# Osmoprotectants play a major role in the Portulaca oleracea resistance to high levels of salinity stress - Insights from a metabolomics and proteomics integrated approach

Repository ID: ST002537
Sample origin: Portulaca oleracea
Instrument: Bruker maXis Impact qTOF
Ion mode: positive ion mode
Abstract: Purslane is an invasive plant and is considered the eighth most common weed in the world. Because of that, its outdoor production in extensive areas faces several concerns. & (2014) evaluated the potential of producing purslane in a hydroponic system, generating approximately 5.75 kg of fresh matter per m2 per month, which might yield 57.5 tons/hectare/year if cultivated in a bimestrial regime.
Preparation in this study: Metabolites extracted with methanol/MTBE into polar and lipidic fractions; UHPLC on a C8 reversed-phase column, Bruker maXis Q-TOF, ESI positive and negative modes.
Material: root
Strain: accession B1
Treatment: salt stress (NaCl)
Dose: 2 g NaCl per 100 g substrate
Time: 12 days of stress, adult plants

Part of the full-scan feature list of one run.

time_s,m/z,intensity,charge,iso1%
1025,290.9,2.6e3,-,-
1025,93.0,2.6e3,-,-
1025,88.0,2.7e5,-,-
1025,108.5,1.2e5,-,-
1025,100.5,1.1e5,1,13
1025,89.0,9.4e4,1,13
1025,109.5,4.4e4,1,14
1025,79.0,4.3e4,-,-
1025,111.0,4.3e4,-,-
1025,106.0,2.6e4,-,-
1025,90.5,2.2e4,-,-
1025,139.0,1.9e4,-,-
1025,80.0,1.9e4,-,-
1025,118.0,1.5e4,-,-
1025,134.0,1.5e4,-,-
1025,84.0,1.2e4,-,-
1025,93.0,1.2e4,-,-
1025,88.5,1.2e4,-,-
1025,141.0,1.1e4,-,-
1025,115.0,1.0e4,-,-
1025,109.0,9.7e3,-,-
1025,96.5,9.5e3,-,-
1025,91.5,9.3e3,-,-
1025,87.5,9.2e3,-,-
1025,96.0,9.0e3,-,-
1025,149.0,8.2e3,-,-
1025,119.0,8.2e3,-,-
1025,136.0,7.5e3,-,-
1025,89.5,7.0e3,-,-
1025,110.0,5.3e3,-,-
1025,94.0,4.7e3,-,-
1025,85.0,3.9e3,-,-
1025,117.5,3.8e3,-,-
1025,159.0,3.5e3,-,-
1025,106.5,3.5e3,-,-
1025,143.0,3.4e3,-,-
1025,172.0,3.1e3,-,-
1025,78.5,3.0e3,-,-
1025,79.5,2.9e3,-,-
1026,86.5,1.2e4,-,-
